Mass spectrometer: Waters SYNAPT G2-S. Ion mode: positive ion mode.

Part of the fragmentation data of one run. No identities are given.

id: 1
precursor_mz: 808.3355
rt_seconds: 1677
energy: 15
mz: [775.3017,775.2810,774.2979,773.2937,655.2029,654.2057,653.2056,611.1569,535.1230,533.1152,498.8250,493.0810,451.0362,425.7014,418.0492,416.0332,415.0340,414.0196,413.0161,377.0013,376.0023,375.0019,372.9899,298.9689,265.1389,223.0933,200.0859,161.0780]
relInt: [20.6,9.8,47.1,51.5,23.2,68.8,89.6,19.8,23.6,9.6,12.0,18.6,22.9,17.9,10.0,25.2,51.5,12.0,48.0,13.1,44.1,100.0,9.8,34.3,10.5,28.2,12.0,36.7]

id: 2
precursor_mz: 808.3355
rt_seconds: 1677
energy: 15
mz: [775.3021,774.3031,773.2997,773.2859,655.2161,655.2051,654.2034,653.2058,612.1577,611.1550,535.1285,533.1147,494.0793,493.0816,491.0663,451.0300,416.0363,415.0320,414.0175,413.0158,376.9996,376.0033,375.0021,372.9863,298.9705,223.0939,161.0781,135.0630]
relInt: [17.1,39.3,46.6,15.8,11.1,25.8,47.0,77.4,9.1,17.4,15.6,13.4,9.8,14.2,12.2,17.8,20.8,59.9,18.7,37.4,16.5,33.7,100.0,12.1,19.5,27.1,22.7,12.0]

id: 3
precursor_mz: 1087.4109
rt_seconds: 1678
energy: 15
mz: [1087.4200,1070.3425,1048.3828,1046.3867,1003.7397,996.7838,953.9102,952.2191,915.9411,879.6336,877.2665,876.4662,649.5106,540.7358,374.3340,277.0856,264.1172,194.9196,132.9446,88.9154,58.0701,56.9460,52.0638,51.9642,51.9102,51.0102,50.9820,50.9354]
relInt: [63.4,51.7,78.6,49.9,42.1,51.0,52.4,44.1,42.1,45.5,60.7,41.4,54.5,85.5,46.9,52.4,100.0,49.0,54.5,62.1,42.1,44.1,56.5,42.1,40.7,40.7,50.3,76.3]

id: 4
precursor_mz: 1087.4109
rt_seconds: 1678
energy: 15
mz: [1087.4105,1073.3459,1071.3364,1070.3285,1069.7695,1029.8159,912.7775,872.0992,857.2969,842.2767,821.7601,793.8131,750.0989,685.2169,633.3513,612.8270,529.1599,501.9154,493.8865,482.7322,480.2795,427.2254,385.9664,265.0870,239.1310,200.1198,194.8556,135.0627]
relInt: [16.2,10.8,14.3,12.4,16.6,11.8,10.5,12.7,14.3,10.2,12.4,8.0,9.2,9.9,8.3,11.1,21.3,14.6,8.6,8.0,10.2,15.9,9.2,100.0,17.8,12.7,16.6,18.2]

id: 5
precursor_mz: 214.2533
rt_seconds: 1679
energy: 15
mz: [214.2543,194.9674,179.0273,178.0286,172.8671,171.1209,162.8748,154.9692,116.8389,100.0550,94.0698,92.0976,91.0560,89.9335,89.0303,88.9511,88.8960,88.8878,88.8616,83.9457,82.0888,80.0407,73.0680,57.0112,52.0816,50.9431,50.9271,50.9042]
relInt: [100.0,17.0,14.6,23.1,15.3,16.7,14.2,16.7,25.2,19.2,13.5,24.8,15.3,17.0,17.7,39.1,20.9,15.3,27.3,18.8,14.6,14.9,16.7,14.6,16.0,20.9,26.1,14.2]

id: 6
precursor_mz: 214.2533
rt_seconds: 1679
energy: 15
mz: [214.2538,198.1726,198.1626,178.9629,170.0671,150.9324,143.0453,140.9327,123.0013,121.8347,120.9785,107.9821]
relInt: [100.0,5.1,8.9,6.8,9.2,15.7,5.8,10.2,4.8,8.5,5.6,5.1]

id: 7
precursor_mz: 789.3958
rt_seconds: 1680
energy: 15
mz: [784.0523,773.2991,667.1033,654.2460,654.2104,654.1968,653.2055,577.1873,493.0848,493.0761,451.0382,417.0536,417.0381,416.0311,415.0337,414.0179,413.0250,413.0168,406.9097,376.0092,375.0077,374.9964,298.9665,271.2159,161.0751,135.0636,135.0588,121.0473]
relInt: [24.3,18.3,19.8,18.3,19.2,46.2,30.2,18.3,19.0,20.7,48.1,22.2,20.5,26.1,74.9,34.4,31.5,100.0,18.8,29.7,20.3,30.1,39.2,36.7,14.9,22.6,16.2,45.6]

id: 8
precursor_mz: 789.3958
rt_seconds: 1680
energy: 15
mz: [774.3046,677.1000,654.1868,653.2198,653.1990,551.1172,533.1110,521.3255,513.8496,494.9575,458.0959,429.9133,415.0334,414.0176,413.0227,376.9994,376.0024,375.0019,298.9684,290.9343,265.1395,255.1238,254.3091,223.0946,221.1402,159.0593,135.0627,121.0465]
relInt: [29.5,25.3,24.2,19.5,60.0,27.4,31.1,80.5,26.3,23.7,18.9,19.5,75.5,26.8,58.9,18.2,33.7,89.5,40.7,21.1,18.4,43.2,100.0,26.3,25.3,19.5,36.3,26.8]

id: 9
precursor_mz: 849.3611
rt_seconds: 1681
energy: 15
mz: [834.2828,833.2734,832.2764,770.8417,705.1317,663.5649,662.6149,660.6820,625.8420,589.7891,552.0380,521.5479,270.9071,268.9631,258.2364,196.8194,194.0047,155.0397,145.0409,89.0237,78.9993,78.9921,57.0642,55.0372,54.9047,51.0259,50.9431,50.0662]
relInt: [13.1,18.7,13.1,14.6,15.9,13.6,34.0,67.0,15.6,20.4,14.4,13.9,15.9,13.4,100.0,11.8,12.6,12.8,15.9,14.9,16.9,12.8,23.3,14.7,13.6,24.7,12.3,27.0]

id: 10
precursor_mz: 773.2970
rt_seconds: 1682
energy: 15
mz: [654.2170,653.2095,653.1968,632.9720,516.0317,495.0839,429.0978,419.0560,417.0549,417.0193,416.0373,416.0168,415.0344,414.0192,413.0153,377.0008,375.0008,373.1196,372.9846,315.8048,298.9735,265.1357,223.0945,197.0776,184.0747,161.0807,159.0676,135.0635]
relInt: [23.7,17.8,22.6,14.1,100.0,17.0,23.3,18.5,26.3,14.8,19.6,13.7,14.1,21.9,27.4,30.5,68.9,13.0,40.0,23.0,31.3,13.0,29.2,13.3,14.1,27.4,15.2,35.5]

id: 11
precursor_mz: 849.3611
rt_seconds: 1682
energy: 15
mz: [835.2636,834.2816,834.2562,833.2656,832.2997,818.2418,816.2587,730.2632,727.1492,714.9448,635.7133,594.0803,593.0686,532.9059,509.0073,492.1996,477.9908,474.9941,473.9891,454.2490,451.3102,448.9417,429.0924,413.9468,241.9608,143.0363,135.0648,102.1001]
relInt: [11.5,12.7,10.8,50.0,16.9,13.5,13.5,11.2,15.8,15.0,9.2,10.4,13.5,8.5,18.1,9.2,9.6,9.2,12.3,100.0,8.1,13.5,10.8,8.8,14.2,11.5,9.2,9.2]

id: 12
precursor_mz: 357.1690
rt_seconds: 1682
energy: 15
mz: [343.9647,343.0313,342.9585,328.9622,328.9448,315.9646,312.9501,299.0046,293.6874,269.3055,269.2989,268.9828,268.9109,268.2999,253.9500,239.9299,236.9112,232.0038,179.0342,117.0667,106.9723,91.0546]
relInt: [4.6,5.8,55.4,8.5,6.4,6.4,7.0,5.2,5.8,28.9,18.2,4.6,5.5,100.0,7.6,6.7,97.2,65.6,6.7,4.6,4.3,33.0]

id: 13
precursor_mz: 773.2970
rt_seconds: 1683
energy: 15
mz: [656.2048,655.2136,655.2017,653.2110,587.1584,547.8045,537.1249,535.1188,534.1154,493.0771,491.3755,462.3546,453.0242,417.0494,416.0313,415.0283,414.0202,413.0167,413.0083,376.0109,376.0001,375.0026,373.9901,298.9725,197.0799,145.0447,141.1632,135.0632]
relInt: [12.3,12.5,14.9,23.8,25.3,100.0,32.2,15.8,16.8,23.6,14.4,13.4,12.5,19.5,20.9,13.0,12.3,31.9,15.3,16.4,22.3,63.4,14.0,40.7,18.8,14.7,12.0,15.4]

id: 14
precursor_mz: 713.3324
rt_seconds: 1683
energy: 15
mz: [713.3321,594.2388,593.2371,593.2281,475.1581,474.1471,367.3413,360.0859,358.0840,357.0830,357.0708,357.0589,356.0663,355.0656,318.0373,315.0374,315.0306,315.0138,314.0227,314.0148,313.0199,254.9948,241.0068,240.9986,240.0061,239.0033,196.8130,148.0508]
relInt: [4.5,9.5,7.7,3.9,10.1,6.0,3.9,4.9,4.4,19.4,7.8,10.9,18.0,41.0,4.1,15.7,4.2,6.0,12.8,5.2,38.0,4.0,5.3,6.3,10.6,100.0,4.2,7.3]

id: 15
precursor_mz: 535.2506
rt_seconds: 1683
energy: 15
mz: [463.3070,429.0193,415.1647,413.3052,390.2437,330.3723,326.9587,297.0787,283.0457,282.0526,281.0519,273.0422,265.0217,257.0295,256.0356,256.0254,255.0324,254.0202,253.0172,209.0308,196.9948,194.9948,193.1751,192.9795,181.0113,180.0015,179.0003,61.0105]
relInt: [4.9,11.2,5.6,4.9,6.8,5.1,5.4,32.3,5.5,7.8,54.3,8.0,5.1,14.7,25.7,11.2,100.0,16.6,65.7,8.7,7.3,10.0,7.9,17.8,7.8,40.6,83.1,4.9]

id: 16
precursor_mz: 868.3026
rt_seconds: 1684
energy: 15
mz: [868.3037,852.2775,851.2805,835.2659,834.2724,833.2740,833.2533,613.0917,612.0977,612.0860,611.0868,594.0704,593.0849,581.1909,552.0365,551.0352,551.0269,493.9944,492.9941,492.0010,491.9926,490.9944,474.9986,450.9461,449.9443,448.9468,372.9128,135.0629]
relInt: [17.1,11.9,13.5,25.4,35.6,31.8,17.5,32.2,15.3,38.6,65.8,7.7,12.9,7.7,12.7,9.0,17.3,10.1,22.3,21.2,19.8,100.0,18.0,14.4,20.2,42.9,16.2,8.9]

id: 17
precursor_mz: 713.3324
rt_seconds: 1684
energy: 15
mz: [595.2349,594.2475,593.2361,476.1604,475.1613,473.1503,359.0811,358.0818,357.0819,357.0623,356.0674,355.0667,353.0462,339.0340,316.0345,316.0197,315.0403,315.0335,315.0189,314.0211,313.0201,278.7032,252.9856,241.0095,241.0018,240.0061,239.0035,171.1997]
relInt: [4.6,7.2,5.0,14.2,21.5,4.0,3.6,10.0,24.0,6.1,16.8,63.7,5.6,3.9,5.9,4.1,5.9,17.4,5.4,10.1,41.5,3.9,7.5,4.0,17.6,18.7,100.0,6.2]

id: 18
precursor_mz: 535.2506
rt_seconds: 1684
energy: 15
mz: [373.9832,327.9651,325.0196,298.0800,297.0790,283.0558,282.0548,282.0502,281.0509,271.0250,257.0253,256.0393,256.0338,255.0331,255.0113,254.0190,253.0178,239.0006,221.0326,210.1288,207.0362,194.9954,192.9820,180.9928,180.0015,179.0000,147.0642,73.0478]
relInt: [4.3,6.4,5.6,4.3,31.0,10.5,7.8,4.9,46.3,5.4,8.9,12.5,27.6,79.2,12.0,13.5,100.0,5.6,4.1,4.2,4.1,9.3,15.6,4.3,15.2,90.4,5.1,5.4]

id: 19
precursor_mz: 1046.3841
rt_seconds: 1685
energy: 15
mz: [1046.3856,1014.3375,1013.3416,1012.3729,1012.3470,1011.3412,958.6108,908.0538,894.2564,893.2514,892.2490,891.2521,850.2198,849.2209,773.1641,772.1542,771.1573,769.6730,741.5746,627.0255,526.0845,373.1872,212.9396,197.0848,197.0766,161.0788,135.0659,135.0622]
relInt: [5.6,7.2,8.5,9.4,36.6,42.7,4.8,7.1,36.1,68.8,79.2,100.0,4.8,5.6,6.3,6.1,15.0,6.4,5.2,7.3,8.1,6.2,4.5,4.8,8.8,13.3,11.3,32.3]

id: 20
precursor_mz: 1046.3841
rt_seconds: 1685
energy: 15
mz: [1046.3735,1013.3639,1013.3500,1012.3508,1011.3498,975.3243,894.2625,894.2466,893.2605,893.2442,892.2568,891.2528,850.2083,849.2084,825.7874,775.1812,773.1685,772.1490,771.1509,738.1909,493.6574,197.0792,161.0770,159.0602,135.0686,135.0632,135.0592,121.0469]
relInt: [23.7,7.4,20.0,35.8,35.5,10.9,9.2,14.5,40.3,19.9,100.0,91.8,6.4,13.2,8.2,8.5,16.4,8.3,8.8,5.1,7.4,6.0,23.5,8.8,5.9,30.7,8.2,6.2]

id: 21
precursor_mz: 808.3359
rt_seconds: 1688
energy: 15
mz: [775.3126,775.3001,774.2997,773.2972,655.2037,654.2123,654.1974,653.2023,611.1563,535.1251,534.1101,533.1100,493.0804,452.0349,451.0333,417.0279,416.0331,415.0315,414.0235,413.0164,377.0004,376.0013,375.0004,298.9703,265.1421,223.0941,161.0781,159.0624]
relInt: [8.2,8.1,35.8,31.7,27.5,34.2,13.6,69.2,15.5,14.9,7.7,14.9,23.3,9.8,18.8,9.1,15.4,51.3,12.5,32.6,23.5,35.2,100.0,18.9,8.6,19.3,15.0,7.8]

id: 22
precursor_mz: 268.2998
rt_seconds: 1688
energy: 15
mz: [268.2985,254.0490,253.9849,253.9437,253.0113,252.9862,252.9793,252.9647,251.9670,237.9859,236.9889,224.9349,224.9164,210.9910,208.9754,207.1235,198.9497,198.0534,195.9963,195.0282,194.9561,194.0089,191.9988,191.0020,182.9414,181.0106,134.9956,95.0865]
relInt: [100.0,11.6,5.8,5.8,5.8,8.5,5.8,10.7,8.3,8.9,10.7,6.7,7.0,17.7,16.2,7.3,5.5,7.0,5.2,5.8,10.4,4.9,7.0,8.6,10.1,5.2,6.4,9.2]

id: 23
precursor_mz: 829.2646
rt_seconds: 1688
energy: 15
mz: [829.2584,813.3173,730.2725,711.5237,709.6335,709.1415,701.5489,655.1998,605.2173,540.7343,530.2278,515.5103,502.6990,492.4845,484.3724,483.7479,420.3193,377.6988,376.9967,300.9629,288.9933,223.8413,195.0927,194.9489,183.0618,136.0653,111.0718,102.0912]
relInt: [100.0,2.7,3.9,4.8,3.8,4.1,4.1,2.6,5.5,2.9,6.1,5.8,5.5,2.6,2.9,2.7,3.6,5.1,2.9,2.9,2.7,40.1,2.7,5.8,3.2,2.9,2.8,3.6]

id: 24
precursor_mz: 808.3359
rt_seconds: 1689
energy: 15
mz: [775.3109,775.2949,774.2962,773.2974,656.2098,655.2034,654.2081,653.2030,611.1575,534.1155,533.1145,494.0789,493.0810,451.0334,431.0292,417.0361,416.0336,415.0283,414.0227,413.0140,377.0013,376.0012,375.0024,372.9882,298.9709,265.1403,223.0941,161.0781]
relInt: [11.1,10.8,16.2,28.0,13.1,20.2,51.5,50.8,11.2,9.7,13.8,14.2,20.5,12.0,10.2,10.0,12.1,58.5,11.5,26.0,16.5,29.8,100.0,15.7,19.8,10.6,27.2,16.4]

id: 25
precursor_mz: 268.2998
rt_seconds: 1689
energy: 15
mz: [268.2978,255.0720,254.8278,253.0175,253.0106,241.0055,239.0052,238.9364,229.0180,226.9862,226.0085,219.0607,213.9650,212.9696,208.9703,196.9699,194.9546,193.9805,192.9803,191.9949,180.9606,177.9803,165.9457,164.9455,153.0042]
relInt: [100.0,3.5,3.7,3.7,3.9,5.0,10.1,3.3,3.9,4.2,4.2,7.9,5.0,7.0,3.3,5.0,10.1,5.0,16.2,4.8,11.2,3.5,6.8,4.8,5.7]

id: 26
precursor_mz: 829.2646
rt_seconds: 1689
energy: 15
mz: [829.2684,824.9387,815.2131,776.2948,755.1627,739.1646,710.1369,692.6798,687.1329,659.0792,656.2206,655.8099,653.4705,618.1434,598.8904,538.1206,537.1276,534.4111,497.0256,422.4107,416.0197,415.9937,376.9967,314.9872,294.1921,161.0778,121.0496,107.0294]
relInt: [100.0,7.2,10.7,5.7,13.1,5.4,4.8,8.1,9.2,6.6,5.7,6.0,7.2,6.3,8.9,7.2,14.9,8.6,4.8,4.5,5.4,5.7,6.6,7.2,14.0,7.8,4.5,5.7]

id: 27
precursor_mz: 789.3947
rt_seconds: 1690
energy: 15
mz: [735.3867,730.6031,710.0422,655.1934,654.1965,653.2081,613.2119,612.1516,601.9865,554.4361,493.0766,437.6747,418.0504,415.0356,414.0187,403.0172,376.0024,375.0024,372.9883,298.9703,265.1415,183.0618,161.0786,159.0592,147.0617,145.0482,135.0637,69.9764]
relInt: [16.2,13.8,15.7,15.3,25.1,59.4,18.1,12.4,20.5,22.4,31.9,16.7,16.7,61.4,35.2,17.1,46.7,100.0,16.6,15.7,27.1,12.4,19.5,47.6,14.8,13.8,27.1,27.6]

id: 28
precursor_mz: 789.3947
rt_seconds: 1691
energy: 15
mz: [773.2897,762.8402,655.2061,654.2127,654.2006,653.2066,653.1960,613.1513,612.1571,493.0841,452.0336,451.0351,443.4621,417.0323,416.0279,415.0335,413.0186,381.2709,376.0019,375.0103,375.0026,299.9764,298.9742,242.2837,223.0935,197.0778,161.0803,135.0634]
relInt: [47.0,18.8,32.1,54.2,31.5,100.0,27.5,33.7,19.9,26.5,20.5,19.9,17.7,31.0,20.5,85.5,66.0,16.6,45.9,17.2,18.4,24.9,20.5,18.2,46.4,21.6,17.3,43.7]

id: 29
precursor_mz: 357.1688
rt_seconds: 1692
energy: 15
mz: [269.3031,268.2995,91.0543]
relInt: [8.0,100.0,31.5]

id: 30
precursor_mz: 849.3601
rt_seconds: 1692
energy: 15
mz: [841.0494,834.2693,833.2800,833.2647,832.4955,832.2813,831.2787,802.1228,791.1484,776.7263,769.2764,766.6229,739.7173,712.1942,662.0337,577.0663,577.0454,576.2730,493.0530,463.3762,448.9500,373.9246,351.7659,207.1649,198.0967,136.0637,135.0638,65.0584]
relInt: [48.2,68.7,70.5,63.5,64.3,96.4,51.8,51.8,69.7,48.2,51.8,100.0,50.0,60.7,53.6,46.4,53.6,69.7,96.4,50.0,75.0,46.4,48.2,78.6,82.1,60.7,64.3,55.4]

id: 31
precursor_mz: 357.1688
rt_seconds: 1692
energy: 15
mz: [269.3029,268.3002,91.0544]
relInt: [6.8,100.0,28.7]

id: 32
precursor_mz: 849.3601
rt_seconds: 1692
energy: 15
mz: [833.2578,810.0958,805.6086,794.6770,742.9258,713.1700,672.1379,612.0806,593.0776,583.4727,573.0022,552.0231,551.0243,547.8197,518.0475,490.9945,474.9935,454.2451,448.9514,434.9701,432.9554,281.0276,237.7999,177.0909,137.0555,135.0624,121.0459,62.0498]
relInt: [20.1,44.0,22.8,16.8,15.2,16.3,20.1,12.5,14.1,13.0,14.7,26.6,52.2,29.3,15.8,16.3,14.1,12.5,17.4,18.5,22.3,29.3,100.0,18.6,16.8,67.4,24.5,53.3]

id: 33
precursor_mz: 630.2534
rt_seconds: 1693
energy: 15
mz: [609.2809,588.6799,477.1647,398.7549,393.9091,357.0459,353.8529,350.8926,330.9940,319.9348,314.9977,312.9822,306.1004,302.6701,294.9932,255.9646,239.9675,204.8312,176.2076,152.1859,122.1326,120.0714,86.8765,73.0544,68.0185,64.9963,64.9731,55.0217]
relInt: [28.7,63.2,27.4,22.4,24.5,28.1,24.5,38.7,48.8,26.2,100.0,42.3,32.0,27.9,46.4,21.2,28.7,38.7,27.8,37.4,27.0,25.4,20.8,24.5,25.8,21.2,30.3,44.9]

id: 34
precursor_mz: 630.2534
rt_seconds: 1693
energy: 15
mz: [616.4581,596.2239,595.2231,549.1857,493.1353,476.1258,475.1252,409.0240,395.4727,376.8625,375.0361,374.0432,373.0403,355.0255,331.0028,330.9922,316.9944,314.9994,312.9848,297.9905,296.9932,295.9993,294.9953,283.2610,278.9969,270.7669,255.9633,254.9637]
relInt: [10.3,23.6,26.5,10.3,10.3,10.6,28.1,11.1,33.6,11.1,13.8,10.9,16.6,20.9,19.1,50.2,25.3,100.0,11.7,12.4,10.1,17.0,66.7,11.9,12.2,15.1,16.7,38.9]

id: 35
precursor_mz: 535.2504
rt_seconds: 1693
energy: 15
mz: [528.0662,504.1217,342.0190,341.0204,326.9620,300.9189,297.0792,282.0545,281.0507,265.0206,265.0152,257.3131,257.0397,257.0250,256.0137,255.0334,254.0159,253.0209,253.0155,229.0356,207.0304,193.9787,192.9788,181.0068,180.9968,180.0018,179.0011,147.0652]
relInt: [4.6,5.8,9.8,9.0,6.4,7.0,15.3,20.2,49.0,8.4,5.0,6.7,5.7,6.3,4.9,82.2,13.6,25.3,59.6,5.6,5.2,4.8,9.9,5.6,15.6,6.2,100.0,32.4]

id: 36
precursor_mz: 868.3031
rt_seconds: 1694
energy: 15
mz: [868.3085,851.2839,851.2647,835.2825,835.2654,834.2824,834.2692,833.2596,832.3062,613.0903,612.1066,612.0887,611.0879,593.0786,571.0444,558.3367,552.0338,551.0291,492.9967,491.9982,490.9942,474.9970,450.9598,449.9469,448.9461,433.9529,372.9167,135.0636]
relInt: [21.4,12.7,12.1,12.7,15.2,16.7,48.0,44.9,9.9,25.9,10.1,44.7,70.1,10.7,10.8,9.8,12.3,12.9,28.5,74.3,100.0,14.7,11.2,27.1,52.9,9.8,31.1,13.2]

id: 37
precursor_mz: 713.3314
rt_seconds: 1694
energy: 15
mz: [676.4179,593.2556,476.1577,475.1598,433.1144,431.0958,389.0523,358.0855,357.0824,357.0692,357.0595,356.0696,356.0638,355.0644,353.0497,327.0349,315.0365,315.0229,314.0202,313.0184,298.9999,254.9994,253.0106,252.9855,241.0008,240.0061,239.9989,239.0043]
relInt: [7.7,5.0,10.7,15.3,4.0,4.3,7.4,11.9,40.4,5.6,5.4,6.3,6.6,37.6,7.4,5.3,22.2,6.1,7.9,38.7,8.7,4.1,5.5,4.2,16.3,18.1,9.8,100.0]

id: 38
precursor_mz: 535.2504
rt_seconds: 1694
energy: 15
mz: [417.7691,417.0326,415.0348,377.0195,372.9473,327.9729,327.6563,299.0800,297.0783,283.0537,282.0497,281.0512,273.0443,271.0279,257.0314,256.0374,256.0311,255.0375,255.0288,254.0147,253.0160,195.9950,192.9768,191.0045,181.0026,180.0016,179.0011,147.0662]
relInt: [7.1,7.0,8.7,8.1,6.4,6.7,6.2,12.7,30.0,9.6,19.2,72.3,6.7,8.8,20.0,17.6,22.1,57.8,70.0,6.2,72.1,7.3,7.3,7.6,6.5,25.6,100.0,20.2]

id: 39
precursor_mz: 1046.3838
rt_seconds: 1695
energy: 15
mz: [1046.3794,1013.3533,1012.3442,1011.3502,905.4664,894.2478,893.2578,893.2395,892.2554,891.2540,849.1960,799.3346,790.1703,773.1635,772.1588,763.5087,605.5899,553.0026,546.7075,473.1613,439.3166,407.1300,318.3048,223.0939,161.0785,135.0620,125.0477,63.9127]
relInt: [15.1,29.6,16.5,21.4,6.7,17.0,36.7,12.4,83.2,100.0,9.6,7.0,8.7,13.6,7.7,8.0,11.1,6.5,9.0,6.8,14.5,8.5,23.7,14.2,22.9,25.0,10.3,6.6]

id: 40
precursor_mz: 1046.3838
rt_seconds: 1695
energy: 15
mz: [1046.3849,1014.3586,1014.3361,1013.3647,1013.3415,1012.3687,1012.3378,1011.3431,894.2650,893.2590,893.2400,892.2542,891.2527,814.8749,804.2491,774.1739,772.1656,771.1439,669.0745,639.7570,552.8337,460.3342,305.8503,223.0929,197.0757,161.0800,135.0635,121.0477]
relInt: [19.2,9.6,7.7,7.1,16.7,9.5,19.1,29.0,13.0,30.4,36.7,72.3,100.0,4.9,4.5,5.4,5.6,5.3,16.5,5.2,7.9,6.2,5.3,7.0,6.1,9.2,25.2,5.2]

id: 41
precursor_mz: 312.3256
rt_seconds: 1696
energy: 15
mz: [312.3282,291.3047,279.0706,276.0614,270.9583,269.9741,268.2660,255.9454,253.9468,252.9853,252.9801,239.0072,237.9519,236.9519,222.9405,182.9391,179.9670,164.9847,133.0437,119.0378,117.1081,116.1051,114.0899,102.0912,52.9741]
relInt: [100.0,3.1,3.7,3.1,4.1,3.5,6.6,3.9,4.3,7.9,4.5,4.5,3.1,5.0,4.8,3.3,5.4,5.4,4.8,3.3,5.4,3.1,6.6,5.1,9.5]

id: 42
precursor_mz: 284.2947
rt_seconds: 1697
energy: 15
mz: [284.2983,284.2924,280.0715,269.9799,255.9615,254.9611,253.9820,253.9536,253.0156,238.9984,238.9679,238.9373,236.9351,236.7723,233.8128,222.9377,187.1314,186.1848,182.9383,156.0908,148.9172,140.1103,139.9355,134.9951,110.0386,95.0837,79.0492,70.9007]
relInt: [34.3,100.0,4.4,4.2,3.9,4.4,4.4,3.9,13.0,6.3,7.0,19.7,5.3,10.2,4.4,4.2,4.9,3.9,3.7,22.7,7.9,25.7,35.3,6.2,4.6,6.5,8.1,4.6]

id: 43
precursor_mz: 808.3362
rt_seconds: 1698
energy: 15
mz: [775.3013,775.2854,774.3021,773.3004,655.2036,654.2046,654.1919,653.2050,611.1530,535.1309,535.1213,533.1112,493.0760,491.0622,452.0365,451.0387,417.0323,416.0352,415.0336,413.0195,377.0057,376.9975,376.0009,375.0017,298.9693,223.0929,197.0785,161.0796]
relInt: [11.2,12.3,41.9,58.6,27.8,45.6,10.4,98.2,11.1,13.7,11.5,24.7,35.9,15.8,10.2,11.5,24.4,24.6,66.7,42.6,15.2,33.4,38.6,100.0,53.7,29.4,15.7,22.2]

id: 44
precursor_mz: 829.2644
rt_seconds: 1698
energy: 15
mz: [829.2646,799.1000,787.4777,764.7251,764.3998,740.0406,718.3441,711.5649,696.3834,673.9048,648.4363,634.3470,598.9333,580.8853,569.7343,562.1978,558.3307,544.2598,535.1156,524.2042,507.0193,494.4418,391.0026,360.3683,333.3414,161.0802,157.0854,62.9265]
relInt: [82.4,4.5,4.2,4.2,100.0,4.2,4.7,5.1,4.2,12.5,6.6,4.2,9.2,4.3,6.9,5.0,5.0,4.3,4.7,4.2,3.9,6.1,4.2,4.0,5.3,7.2,5.3,3.9]

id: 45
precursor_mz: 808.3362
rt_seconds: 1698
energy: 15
mz: [776.3005,775.2970,774.3024,773.2968,655.2117,655.1998,654.2056,653.2038,533.1102,495.0836,494.0736,493.0800,451.0325,417.0305,416.0360,415.0331,414.0167,413.0161,376.0020,375.0020,372.9874,300.9683,298.9706,265.1400,223.0930,197.0787,161.0785,147.0619]
relInt: [9.2,14.0,55.3,45.6,12.1,22.5,61.6,100.0,22.3,8.8,8.8,24.5,29.1,10.2,31.4,49.9,10.9,40.7,38.8,95.5,22.7,13.9,22.4,12.6,21.4,11.0,23.4,9.0]

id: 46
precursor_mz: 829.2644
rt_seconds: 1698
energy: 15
mz: [829.2651,803.0897,794.0355,790.1949,789.8715,739.2108,727.1690,723.2244,708.5268,707.1234,706.0638,700.4254,611.0015,586.9399,547.0084,537.1351,508.1213,475.0847,417.3134,300.9720,256.0201,224.0945,223.0945,175.1068,153.0735,135.0642,121.0479,102.0912]
relInt: [100.0,7.4,6.7,5.5,5.8,5.5,9.6,8.7,5.5,8.7,5.8,6.4,6.4,6.1,5.8,7.4,13.5,6.1,7.1,5.5,6.1,11.9,7.1,9.0,5.5,8.7,6.1,17.6]

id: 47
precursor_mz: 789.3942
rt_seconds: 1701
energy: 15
mz: [774.2872,773.3003,773.2867,655.2017,654.2036,653.2038,586.0102,534.1199,533.1088,489.2022,451.0354,415.0320,415.0021,414.0187,413.0156,408.9454,376.0084,375.0022,374.9746,372.9819,314.7774,299.9726,298.9698,265.1393,183.0676,161.0743,135.1644,135.0618]
relInt: [15.4,20.9,23.2,40.2,33.6,77.2,18.5,14.2,37.5,15.6,26.0,100.0,14.2,15.6,41.7,19.4,15.4,72.0,23.2,17.1,84.8,13.7,16.1,31.8,18.5,29.4,14.7,27.2]

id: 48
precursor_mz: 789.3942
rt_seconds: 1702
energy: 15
mz: [773.3173,773.3022,655.1985,654.1951,653.2158,653.2024,629.9933,623.3055,569.1159,533.1205,473.3182,452.0327,451.0182,416.0316,415.0364,413.0201,401.0006,376.0024,375.0021,300.2645,298.9638,223.0976,161.0789,135.1155,135.0612,121.0480,95.0659,91.0553]
relInt: [16.0,30.0,18.8,22.8,27.6,48.7,17.3,15.8,15.8,24.8,12.9,12.9,11.4,13.9,20.3,20.3,29.7,32.2,100.0,15.8,12.6,13.7,14.9,12.9,27.2,18.3,19.8,13.9]

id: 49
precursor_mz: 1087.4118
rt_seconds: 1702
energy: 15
mz: [1087.4023,1046.3770,992.0758,961.5360,872.8848,827.4017,660.0836,647.9438,609.5612,569.1499,552.8692,496.7490,471.1919,445.2693,336.2430,336.1404,287.9238,253.2332,241.8583,200.0195,199.8519,142.1468,101.9673,79.9903,74.0962,72.9731,68.9144,51.8962]
relInt: [38.7,40.8,100.0,53.5,38.0,47.9,38.7,38.0,40.1,37.3,56.3,34.5,37.1,43.7,36.6,36.6,40.1,42.3,37.3,36.9,36.3,34.5,40.8,37.3,41.6,38.0,89.5,38.7]

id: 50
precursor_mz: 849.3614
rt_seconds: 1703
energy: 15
mz: [834.2534,833.2659,833.1920,831.2786,790.6639,760.4907,749.9466,743.2409,702.6494,660.1956,646.9225,623.5817,611.0925,596.9492,596.0739,526.2974,512.6608,499.0025,487.8823,475.0074,471.2425,408.4630,357.0651,355.0772,224.0920,210.9422,135.0615,75.0280]
relInt: [31.5,100.0,39.1,44.6,34.8,58.7,33.7,34.8,31.5,37.0,31.5,38.0,63.0,34.8,30.4,40.2,56.5,30.4,30.4,40.2,30.4,40.2,50.0,32.6,44.6,46.7,50.0,35.9]

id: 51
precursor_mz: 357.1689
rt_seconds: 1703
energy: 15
mz: [342.9569,335.9660,314.3888,278.8643,269.3026,269.2907,268.2987,223.0650,217.2572,150.1199,149.9831,91.0540,65.0398]
relInt: [4.3,2.9,2.6,3.2,13.3,2.1,100.0,3.5,2.1,2.1,11.0,34.0,4.4]
